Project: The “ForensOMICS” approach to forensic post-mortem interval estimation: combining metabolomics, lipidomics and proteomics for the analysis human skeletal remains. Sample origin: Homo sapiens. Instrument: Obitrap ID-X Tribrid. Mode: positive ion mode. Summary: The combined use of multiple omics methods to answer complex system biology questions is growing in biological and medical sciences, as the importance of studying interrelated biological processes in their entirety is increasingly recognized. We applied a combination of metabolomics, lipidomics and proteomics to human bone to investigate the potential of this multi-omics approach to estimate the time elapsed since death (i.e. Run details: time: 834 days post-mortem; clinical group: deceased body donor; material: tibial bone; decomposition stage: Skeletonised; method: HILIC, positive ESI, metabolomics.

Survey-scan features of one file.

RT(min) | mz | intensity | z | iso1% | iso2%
11.20 | 155.092 | 7.2e4 | - | - | -
11.21 | 365.105 | 3.2e5 | 1 | 13 | -
11.21 | 433.092 | 1.6e5 | 1 | 19 | -
11.21 | 427.075 | 1.5e5 | 1 | 14 | -
11.21 | 360.149 | 1.2e5 | - | - | -
11.21 | 396.034 | 1.1e5 | 1 | 20 | -
11.21 | 532.008 | 8.3e4 | 1 | 33 | -
11.22 | 370.244 | 1.1e5 | 1 | 27 | -
11.22 | 376.214 | 9.1e4 | 2 | 35 | -
11.23 | 401.261 | 1.5e5 | - | - | -
11.23 | 522.227 | 7.7e4 | - | - | -
11.24 | 330.224 | 3.4e5 | 1 | 13 | -
11.24 | 324.127 | 1.3e5 | - | - | -
11.24 | 361.209 | 1.1e5 | 2 | 46 | -
11.24 | 549.310 | 1.0e5 | 1 | 20 | -
11.24 | 372.235 | 9.3e4 | - | - | -
11.24 | 484.298 | 9.0e4 | - | - | -
11.24 | 709.409 | 7.5e4 | - | - | -
11.24 | 355.208 | 7.3e4 | 2 | 43 | -
11.25 | 390.727 | 1.0e5 | 2 | 33 | -
11.26 | 398.250 | 1.4e5 | 1 | 17 | -
11.27 | 527.329 | 1.3e5 | 1 | 27 | -
11.27 | 496.298 | 1.3e5 | 1 | 26 | -
11.27 | 637.850 | 7.3e4 | 2 | 64 | -
11.28 | 248.652 | 1.2e5 | 2 | 18 | -
11.29 | 494.811 | 1.8e5 | - | - | -
11.29 | 471.795 | 1.1e5 | - | - | -
11.29 | 385.256 | 9.4e4 | - | - | -
11.29 | 184.985 | 8.1e4 | - | - | -
11.30 | 301.197 | 2.3e5 | 1 | 9 | -
11.30 | 231.181 | 2.0e5 | 1 | 9 | -
11.30 | 303.883 | 9.7e4 | - | - | -
11.30 | 703.384 | 8.2e4 | - | - | -
11.33 | 125.986 | 3.2e5 | - | - | -
11.33 | 130.159 | 3.0e5 | - | - | -
11.33 | 281.904 | 7.8e4 | - | - | -
11.34 | 526.308 | 1.0e5 | - | - | -
11.34 | 411.732 | 8.6e4 | - | - | -
11.34 | 511.771 | 8.4e4 | - | - | -
11.34 | 390.211 | 7.2e4 | 2 | 49 | -
11.35 | 457.287 | 1.8e5 | - | - | -
11.35 | 387.246 | 1.3e5 | - | - | -
11.36 | 160.144 | 1.1e5 | - | - | -
11.36 | 438.245 | 8.9e4 | 2 | 39 | -
11.36 | 334.695 | 7.8e4 | - | - | -
11.37 | 316.208 | 2.4e5 | 1 | 17 | -
11.38 | 490.274 | 9.4e4 | - | - | -
11.41 | 470.282 | 1.1e5 | 1 | 30 | -
11.41 | 689.490 | 8.4e4 | 1 | 30 | -
11.42 | 125.986 | 3.0e5 | - | - | -
11.42 | 118.086 | 2.5e5 | - | - | -
11.42 | 659.480 | 1.5e5 | - | - | -
11.42 | 312.682 | 1.1e5 | 2 | 45 | -
11.42 | 243.181 | 9.2e4 | - | - | -
11.42 | 273.191 | 9.1e4 | - | - | -
11.42 | 242.160 | 8.5e4 | - | - | -
11.43 | 397.729 | 1.2e5 | 2 | 40 | -
11.43 | 272.171 | 1.0e5 | - | - | -
11.43 | 559.805 | 7.2e4 | 2 | 88 | -
11.44 | 389.720 | 1.5e5 | 2 | 40 | -
11.44 | 173.461 | 1.2e5 | - | - | -
11.44 | 532.285 | 9.1e4 | 2 | 63 | -
11.45 | 330.224 | 7.3e4 | - | - | -
11.47 | 277.163 | 1.3e5 | 2 | 26 | -
11.48 | 553.319 | 1.0e5 | 1 | 28 | -
11.48 | 372.235 | 7.9e4 | - | - | -
11.51 | 294.166 | 8.5e4 | - | - | -
11.52 | 244.176 | 2.6e5 | 1 | 12 | -
11.53 | 398.250 | 1.5e5 | - | - | -
11.57 | 303.883 | 8.8e4 | - | - | -
11.58 | 547.295 | 9.8e4 | - | - | -
11.58 | 552.324 | 7.4e4 | - | - | -
11.59 | 301.197 | 1.3e5 | - | - | -
11.59 | 125.986 | 3.2e5 | - | - | -
11.61 | 264.155 | 8.8e4 | 2 | 22 | -
11.61 | 527.304 | 8.5e4 | 1 | 24 | -
11.62 | 130.159 | 2.5e5 | - | - | -
11.62 | 399.246 | 2.4e5 | 1 | 16 | -
11.62 | 371.240 | 1.1e5 | - | - | -
11.63 | 173.461 | 8.8e4 | - | - | -
11.66 | 483.758 | 1.0e5 | 2 | 43 | -
11.67 | 328.208 | 3.4e5 | 1 | 14 | -
11.67 | 322.184 | 7.6e4 | - | - | -
11.68 | 130.159 | 2.1e5 | - | - | -
11.68 | 372.235 | 1.3e5 | - | - | -
11.68 | 300.202 | 1.0e5 | - | - | -
11.69 | 446.243 | 7.3e4 | 2 | 50 | -
11.70 | 397.716 | 7.4e4 | 2 | 36 | -
11.71 | 393.222 | 9.6e4 | - | - | -
11.72 | 226.951 | 7.7e4 | - | - | -
11.73 | 301.197 | 9.1e4 | - | - | -
11.74 | 125.986 | 3.5e5 | - | - | -
11.76 | 130.159 | 2.7e5 | - | - | -
11.79 | 456.267 | 1.0e5 | 1 | 23 | -
11.81 | 118.086 | 2.7e5 | - | - | -
11.82 | 125.986 | 3.0e5 | - | - | -
11.84 | 385.230 | 1.5e5 | 1 | 13 | -
11.85 | 373.230 | 1.1e5 | 1 | 18 | -
11.85 | 175.118 | 9.0e4 | - | - | -
11.85 | 349.190 | 8.5e4 | 2 | 41 | -
11.85 | 410.724 | 8.1e4 | 2 | 39 | -
11.86 | 130.159 | 2.5e5 | - | - | -
11.86 | 322.184 | 7.7e4 | - | - | -
11.90 | 130.159 | 2.7e5 | - | - | -
11.92 | 143.996 | 1.0e5 | - | - | -
11.95 | 125.986 | 3.8e5 | - | - | -
11.95 | 288.921 | 2.1e5 | - | - | -
11.95 | 220.934 | 1.3e5 | - | - | -
12.00 | 130.159 | 2.7e5 | - | - | -
12.02 | 302.193 | 2.7e5 | - | - | -
12.07 | 359.214 | 8.4e4 | - | - | -
12.14 | 118.086 | 2.5e5 | - | - | -
12.15 | 125.986 | 3.7e5 | - | - | -
12.21 | 303.883 | 7.6e4 | - | - | -
12.22 | 184.985 | 8.2e4 | - | - | -
12.23 | 130.159 | 2.2e5 | - | - | -
12.23 | 118.086 | 2.1e5 | - | - | -
12.33 | 125.986 | 3.6e5 | - | - | -
12.38 | 125.986 | 3.6e5 | - | - | -
12.42 | 125.986 | 3.5e5 | - | - | -
12.43 | 130.159 | 2.5e5 | - | - | -
12.44 | 118.086 | 2.8e5 | - | - | -
12.47 | 164.920 | 1.1e5 | - | - | -
12.49 | 130.159 | 2.5e5 | - | - | -
12.56 | 130.159 | 2.6e5 | - | - | -
12.56 | 262.887 | 1.4e5 | - | - | -
12.57 | 142.938 | 1.5e5 | - | - | -
12.61 | 252.976 | 7.2e4 | - | - | -
12.62 | 381.873 | 1.4e5 | - | - | -
12.65 | 366.909 | 1.0e5 | - | - | -
12.67 | 118.086 | 3.0e5 | - | - | -
12.68 | 494.810 | 9.2e4 | - | - | -
12.68 | 303.883 | 7.3e4 | - | - | -
12.71 | 125.986 | 3.9e5 | - | - | -
12.71 | 118.086 | 2.9e5 | 1 | 7 | -
12.71 | 218.974 | 9.4e4 | - | - | -
12.79 | 125.986 | 4.1e5 | - | - | -
12.79 | 118.086 | 3.6e5 | - | - | -
12.79 | 130.159 | 2.9e5 | - | - | -
12.79 | 164.920 | 7.4e4 | - | - | -
12.91 | 202.997 | 1.6e5 | 1 | 17 | 16
12.94 | 152.036 | 1.3e5 | 1 | 7 | -
12.94 | 241.999 | 1.1e5 | 1 | 26 | 30
12.94 | 129.020 | 9.5e4 | - | - | -
12.94 | 239.966 | 7.8e4 | 1 | 11 | 15
12.94 | 146.029 | 7.7e4 | - | - | -
12.95 | 169.045 | 8.1e4 | 1 | 12 | 15
13.05 | 118.086 | 1.9e5 | - | - | -
13.16 | 125.986 | 4.2e5 | - | - | -
13.22 | 118.086 | 2.3e5 | - | - | -
13.24 | 128.019 | 1.1e5 | - | - | -
13.25 | 130.159 | 2.2e5 | - | - | -
13.31 | 130.159 | 2.1e5 | - | - | -
13.35 | 128.019 | 1.0e5 | - | - | -
13.36 | 130.159 | 2.2e5 | - | - | -
13.36 | 118.086 | 2.1e5 | - | - | -
13.40 | 130.159 | 1.8e5 | - | - | -
13.44 | 130.159 | 2.0e5 | - | - | -
13.45 | 118.086 | 1.9e5 | - | - | -
13.52 | 130.159 | 1.9e5 | - | - | -
13.55 | 118.086 | 1.8e5 | - | - | -
13.69 | 141.958 | 2.1e5 | - | - | -
13.69 | 124.087 | 1.3e5 | - | - | -
13.69 | 182.984 | 9.1e4 | - | - | -
13.69 | 144.992 | 7.7e4 | 1 | 15 | -
13.72 | 250.938 | 9.3e4 | - | - | -
13.73 | 474.832 | 2.5e5 | 1 | 10 | -
13.73 | 362.885 | 2.1e5 | 1 | 6 | -
13.73 | 412.862 | 1.9e5 | 1 | 8 | -
13.73 | 385.902 | 1.3e5 | - | - | -
13.73 | 273.954 | 8.9e4 | - | - | -
13.74 | 344.875 | 2.4e5 | - | - | -
13.74 | 130.159 | 1.9e5 | - | - | -
13.74 | 218.974 | 1.1e5 | - | - | -
13.74 | 542.819 | 1.0e5 | - | - | -
13.75 | 124.087 | 1.4e5 | - | - | -
13.75 | 129.979 | 1.1e5 | - | - | -
13.75 | 604.789 | 9.5e4 | - | - | -
13.76 | 282.904 | 3.4e5 | - | - | -
13.78 | 125.988 | 1.7e5 | - | - | -
13.80 | 307.905 | 8.1e4 | - | - | -
13.83 | 124.087 | 1.8e5 | - | - | -
13.84 | 102.970 | 1.0e5 | - | - | -
13.97 | 124.087 | 1.5e5 | - | - | -
13.98 | 350.892 | 1.4e5 | - | - | -
14.09 | 130.159 | 2.0e5 | - | - | -
14.09 | 549.413 | 7.9e4 | - | - | -
14.11 | 118.086 | 1.8e5 | 1 | 8 | -
14.16 | 124.087 | 2.0e5 | 1 | 6 | -
14.26 | 118.086 | 2.0e5 | - | - | -
14.34 | 127.058 | 9.9e4 | - | - | -
14.38 | 182.985 | 1.7e5 | - | - | -
14.44 | 124.087 | 3.8e5 | - | - | -
14.53 | 130.159 | 2.4e5 | - | - | -
14.53 | 118.086 | 2.1e5 | 1 | 5 | -
14.54 | 113.963 | 8.0e4 | - | - | -
14.59 | 159.969 | 8.0e4 | - | - | -
14.67 | 118.086 | 1.8e5 | - | - | -
14.73 | 118.086 | 2.1e5 | - | - | -
14.74 | 124.087 | 3.3e5 | - | - | -
14.80 | 124.087 | 2.7e5 | - | - | -
14.88 | 124.087 | 2.8e5 | - | - | -
